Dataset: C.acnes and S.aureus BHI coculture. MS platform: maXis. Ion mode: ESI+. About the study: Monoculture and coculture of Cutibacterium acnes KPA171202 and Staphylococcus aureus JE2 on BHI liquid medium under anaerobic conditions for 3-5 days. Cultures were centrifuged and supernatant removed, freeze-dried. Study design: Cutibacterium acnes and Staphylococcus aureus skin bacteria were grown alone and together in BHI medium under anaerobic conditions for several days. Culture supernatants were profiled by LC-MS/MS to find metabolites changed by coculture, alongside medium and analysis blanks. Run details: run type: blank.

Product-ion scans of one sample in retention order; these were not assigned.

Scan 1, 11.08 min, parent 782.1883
782.1889 , 100; 373.0979 , 17; 361.0263 , 27; 360.0277 , 23
359.0291 , 20; 358.0681 , 24; 357.0686 , 57; 356.0707 , 37
355.0707 , 38; 301.0577 , 28; 300.0623 , 24; 299.0616 , 36
285.0100 , 19; 223.0635 , 22

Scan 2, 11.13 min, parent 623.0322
623.0331 , 91; 558.0167 , 34; 541.0092 , 9; 540.0057 , 100
477.9900 , 41; 475.9925 , 30; 455.9863 , 23; 415.9716 , 15
413.9755 , 17; 393.9711 , 28; 351.9597 , 8; 331.9552 , 14
329.9578 , 8; 287.9464 , 7

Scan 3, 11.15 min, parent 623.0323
623.0325 , 91; 558.0167 , 36; 541.0096 , 15; 540.0067 , 100
477.9889 , 41; 475.9939 , 28; 457.9837 , 8; 455.9882 , 25
415.9721 , 14; 413.9756 , 21; 393.9710 , 27; 351.9612 , 11
331.9542 , 12; 289.9432 , 7

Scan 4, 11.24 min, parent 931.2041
931.2043 , 100; 929.2460 , 12; 431.0941 , 9; 429.0848 , 27
372.0941 , 15; 360.0309 , 9; 359.0286 , 16; 358.0631 , 21
357.0677 , 32; 356.0685 , 19; 355.0688 , 43; 299.0619 , 16
225.0594 , 12; 223.0687 , 18

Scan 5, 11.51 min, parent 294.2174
294.2149 , 40; 254.2816 , 7; 250.1662 , 12; 249.1609 , 100
248.1455 , 15; 247.1467 , 37; 237.1170 , 8; 222.1696 , 11
221.1633 , 57; 193.1340 , 16; 164.1050 , 7; 137.0681 , 16
134.0945 , 18; 125.0699 , 26

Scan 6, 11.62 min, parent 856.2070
856.2067 , 100; 373.0985 , 13; 361.0251 , 19; 360.0288 , 20
359.0299 , 22; 358.0690 , 12; 357.0670 , 43; 356.0710 , 40
355.0713 , 37; 301.0601 , 15; 300.0667 , 14; 299.0637 , 28
285.0105 , 15; 223.0629 , 13

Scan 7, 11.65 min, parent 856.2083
856.2090 , 100; 431.0872 , 14; 371.1010 , 15; 361.0273 , 20
360.0279 , 16; 359.0288 , 20; 358.0672 , 22; 357.0686 , 49
356.0717 , 43; 355.0699 , 48; 301.0587 , 23; 300.0606 , 20
299.0616 , 26; 223.0643 , 19

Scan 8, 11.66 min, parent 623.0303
623.0311 , 83; 558.0156 , 37; 541.0065 , 12; 540.0061 , 100
477.9875 , 62; 475.9906 , 32; 455.9905 , 22; 415.9740 , 18
413.9782 , 19; 393.9662 , 14; 353.9518 , 9; 351.9615 , 11
331.9548 , 10; 289.9442 , 9

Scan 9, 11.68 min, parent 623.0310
623.0314 , 90; 558.0165 , 34; 541.0137 , 8; 540.0067 , 100
477.9901 , 35; 475.9935 , 24; 455.9863 , 16; 415.9734 , 14
413.9768 , 16; 393.9673 , 26; 353.9598 , 8; 351.9590 , 11
331.9557 , 15; 289.9413 , 10

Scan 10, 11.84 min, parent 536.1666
415.0349 , 12; 360.0361 , 5; 359.0306 , 12; 345.9745 , 11
344.9783 , 18; 301.0583 , 12; 300.0625 , 18; 299.0615 , 100
282.2841 , 10; 281.0520 , 12; 239.0950 , 14; 225.0436 , 9
167.0550 , 59; 149.0432 , 8

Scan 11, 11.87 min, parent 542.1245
542.1223 , 100; 417.0273 , 6; 347.9727 , 5; 346.9766 , 6
302.0612 , 11; 301.0612 , 20; 300.0667 , 17; 299.0562 , 11
283.0490 , 5; 241.0953 , 8; 240.0910 , 5; 227.0453 , 5
169.0553 , 9; 168.0580 , 9

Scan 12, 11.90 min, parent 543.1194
543.1166 , 58; 541.1201 , 100; 328.9695 , 4; 285.1849 , 5
243.0959 , 5; 181.0786 , 5; 157.1332 , 4; 109.1005 , 5

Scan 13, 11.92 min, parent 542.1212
542.1184 , 100; 463.1584 , 10; 345.9707 , 13; 303.0613 , 11
302.0627 , 25; 301.0606 , 17; 300.0588 , 13; 256.2626 , 10
241.0843 , 11; 169.0497 , 36; 168.0549 , 12; 167.0550 , 11

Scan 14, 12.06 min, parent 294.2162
294.2162 , 38; 250.1616 , 9; 249.1616 , 100; 247.1460 , 30
221.1642 , 29; 193.1259 , 6; 191.1178 , 11; 191.0808 , 6
182.1372 , 7; 162.0900 , 9; 138.0929 , 6; 137.0692 , 27
136.0489 , 5; 125.0689 , 19

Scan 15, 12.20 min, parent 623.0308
623.0305 , 100; 558.0201 , 30; 541.0115 , 10; 540.0043 , 92
478.9986 , 9; 477.9904 , 53; 475.9959 , 13; 455.9915 , 27
415.9709 , 11; 413.9702 , 14; 393.9764 , 16; 351.9590 , 13
331.9511 , 20; 269.9295 , 10

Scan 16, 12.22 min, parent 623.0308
623.0298 , 100; 559.0084 , 11; 558.0194 , 42; 541.0092 , 10
540.0039 , 91; 477.9874 , 31; 475.9937 , 16; 457.9826 , 9
455.9815 , 10; 415.9727 , 13; 413.9769 , 11; 393.9706 , 18
351.9573 , 12; 331.9526 , 18

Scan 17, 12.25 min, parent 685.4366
685.4377 , 100; 359.0240 , 7; 250.9854 , 6; 162.9671 , 5
132.9917 , 6

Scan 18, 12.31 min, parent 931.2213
931.2222 , 100; 929.2275 , 97; 431.0883 , 17; 373.0956 , 11
361.0249 , 18; 360.0312 , 14; 359.0276 , 16; 358.0681 , 18
357.0621 , 37; 356.0693 , 26; 355.0702 , 28; 300.0676 , 11
299.0637 , 12; 225.0454 , 13

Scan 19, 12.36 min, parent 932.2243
932.2178 , 45; 930.2227 , 96; 929.2244 , 100; 373.0989 , 12
360.0337 , 8; 359.0681 , 7; 358.0619 , 10; 357.0690 , 20
356.0609 , 11; 355.0716 , 8; 301.0516 , 12; 299.0684 , 10
286.0108 , 8; 223.0592 , 11

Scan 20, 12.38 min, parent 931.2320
931.2247 , 82; 929.2236 , 100; 431.0924 , 11; 375.0860 , 11
372.1021 , 15; 360.0261 , 11; 359.0295 , 29; 358.0757 , 20
357.0686 , 33; 356.0757 , 12; 355.0713 , 11; 299.0693 , 14
287.0042 , 13; 285.0157 , 10

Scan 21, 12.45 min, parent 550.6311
550.6255 , 100; 494.3486 , 4; 298.3465 , 10; 184.0654 , 4
165.0639 , 4; 95.0864 , 4

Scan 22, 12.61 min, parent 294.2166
294.2161 , 26; 277.1509 , 8; 250.1632 , 22; 249.1611 , 100
247.1412 , 26; 221.1647 , 30; 219.1160 , 8; 193.1297 , 11
190.0858 , 10; 164.9918 , 8; 137.0700 , 16; 134.0947 , 20
125.0701 , 16; 110.0616 , 9

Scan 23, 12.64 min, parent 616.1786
421.9928 , 39; 420.9923 , 39; 358.0681 , 79; 357.0660 , 100
356.0699 , 45; 301.0618 , 77; 300.0629 , 44; 299.0606 , 49
287.0090 , 71; 286.0103 , 36; 241.0918 , 64; 240.0981 , 53
239.0943 , 61; 167.0551 , 63

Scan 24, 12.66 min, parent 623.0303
623.0338 , 73; 558.0162 , 21; 541.0035 , 18; 540.0035 , 100
478.9903 , 9; 477.9911 , 14; 475.9933 , 16; 455.9851 , 26
415.9715 , 10; 413.9779 , 34; 393.9684 , 20; 351.9653 , 17
332.9373 , 10; 292.9231 , 9

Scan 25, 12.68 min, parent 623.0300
623.0290 , 89; 558.0156 , 19; 541.0114 , 11; 540.0067 , 100
477.9947 , 37; 475.9904 , 20; 457.9792 , 18; 455.9812 , 9
415.9777 , 14; 413.9741 , 23; 393.9756 , 22; 391.9711 , 8
292.9204 , 8; 250.9157 , 9

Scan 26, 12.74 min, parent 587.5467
587.5480 , 100; 218.0491 , 3; 203.0786 , 3; 195.1134 , 4
176.0660 , 7; 151.1131 , 5

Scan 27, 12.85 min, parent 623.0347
623.0260 , 67; 558.0208 , 25; 540.0054 , 100; 477.9898 , 19
475.9954 , 22; 455.9821 , 16; 415.9679 , 9; 413.9702 , 12
393.9741 , 27; 333.9455 , 9; 331.9514 , 16; 329.9529 , 9
289.9395 , 10; 226.9803 , 9

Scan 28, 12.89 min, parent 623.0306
623.0311 , 84; 558.0231 , 31; 541.0052 , 13; 540.0045 , 100
478.9854 , 14; 477.9877 , 44; 475.9967 , 18; 455.9908 , 11
415.9623 , 10; 413.9706 , 10; 393.9692 , 16; 353.9597 , 19
331.9539 , 21; 289.9439 , 24

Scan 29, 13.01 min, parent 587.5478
587.5479 , 100; 147.6124 , 1; 126.0911 , 2

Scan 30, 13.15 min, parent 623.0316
623.0325 , 92; 558.0174 , 30; 541.0107 , 12; 540.0053 , 100
477.9903 , 37; 475.9937 , 23; 455.9870 , 21; 415.9727 , 13
413.9783 , 12; 395.9647 , 6; 393.9713 , 24; 351.9603 , 10
331.9546 , 11; 289.9415 , 8

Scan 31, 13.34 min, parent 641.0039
622.0262 , 40; 603.0152 , 10; 602.0225 , 100; 582.0143 , 18
557.9407 , 12; 555.0385 , 11; 526.9875 , 17; 518.8868 , 13
517.9818 , 11; 431.8656 , 10; 344.8729 , 11; 289.8446 , 10
250.9376 , 10; 231.1230 , 10

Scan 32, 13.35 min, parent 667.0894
643.6409 , 5; 623.0402 , 20; 622.0286 , 100; 602.0271 , 12
544.5266 , 5; 540.0023 , 14; 512.0319 , 8; 496.8499 , 5
491.3290 , 7; 467.7038 , 5; 415.9762 , 7; 367.9290 , 5
229.9885 , 5; 214.9092 , 5

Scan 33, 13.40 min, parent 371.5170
331.9565 , 51; 309.9874 , 100; 309.0009 , 64; 300.9855 , 45
258.9755 , 45; 138.9893 , 69

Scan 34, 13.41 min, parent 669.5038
650.0042 , 7; 631.1396 , 7; 630.4661 , 14; 623.0357 , 17
622.1244 , 6; 622.0270 , 100; 603.0367 , 10; 602.0239 , 36
540.0038 , 17; 456.9934 , 7; 443.3768 , 6; 214.9038 , 6
185.0932 , 6; 149.9613 , 9

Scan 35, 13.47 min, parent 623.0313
623.0302 , 93; 558.0147 , 33; 541.0074 , 11; 540.0044 , 100
477.9879 , 38; 475.9926 , 22; 457.9832 , 6; 455.9858 , 20
415.9718 , 12; 413.9762 , 14; 393.9700 , 20; 351.9592 , 8
331.9536 , 11; 289.9424 , 6

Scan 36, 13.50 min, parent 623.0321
623.0322 , 100; 558.0161 , 35; 541.0087 , 13; 540.0052 , 99
477.9883 , 40; 475.9942 , 23; 457.9824 , 7; 455.9869 , 21
415.9727 , 15; 413.9769 , 13; 393.9702 , 22; 351.9606 , 8
331.9527 , 12; 289.9427 , 5

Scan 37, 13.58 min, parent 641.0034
641.0040 , 18; 622.0637 , 11; 622.0211 , 25; 603.0295 , 22
602.0220 , 100; 582.0190 , 8; 540.0107 , 15; 514.5021 , 8
506.6924 , 8; 455.9854 , 11; 455.8684 , 9; 157.0001 , 9
130.0912 , 7; 129.0991 , 9

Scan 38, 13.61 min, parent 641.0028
641.0063 , 14; 622.0186 , 8; 603.0272 , 21; 602.0233 , 100
590.8823 , 6; 574.2617 , 7; 567.6840 , 6; 540.9274 , 6
534.9136 , 7; 488.5319 , 6; 447.4194 , 7; 427.8372 , 6
300.9256 , 6; 181.0979 , 6

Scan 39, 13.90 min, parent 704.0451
645.0130 , 14; 644.0129 , 100; 624.3197 , 6; 622.0248 , 14
602.0228 , 17; 590.0309 , 7; 444.8393 , 5; 404.0908 , 6
337.9506 , 6; 234.9206 , 6; 126.0586 , 6

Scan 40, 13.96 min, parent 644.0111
644.0107 , 100; 637.9991 , 7; 622.0186 , 8; 619.9523 , 8
603.0317 , 11; 602.0252 , 68; 518.0014 , 10; 455.9804 , 12
400.3280 , 7; 385.8718 , 6; 358.8874 , 7; 353.9764 , 6
291.0126 , 10; 281.9953 , 6

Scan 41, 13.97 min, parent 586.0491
559.0089 , 6; 558.0196 , 100; 533.7795 , 6; 508.9240 , 6
475.9983 , 16; 455.9913 , 15; 435.9792 , 6; 393.9719 , 9
391.9800 , 7; 330.1454 , 5; 299.9321 , 6; 250.0878 , 5
250.0063 , 6; 228.9836 , 5

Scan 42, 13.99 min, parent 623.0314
623.0326 , 100; 558.0165 , 31; 541.0098 , 11; 540.0062 , 98
477.9898 , 38; 475.9942 , 22; 457.9836 , 6; 455.9874 , 20
415.9731 , 14; 413.9762 , 15; 393.9710 , 23; 351.9604 , 9
331.9529 , 12; 289.9439 , 7

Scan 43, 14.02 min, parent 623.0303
623.0302 , 93; 558.0143 , 32; 541.0061 , 11; 540.0045 , 100
477.9883 , 37; 475.9922 , 21; 457.9809 , 7; 455.9868 , 18
415.9716 , 13; 413.9751 , 14; 393.9699 , 22; 351.9608 , 8
331.9525 , 11; 289.9415 , 8
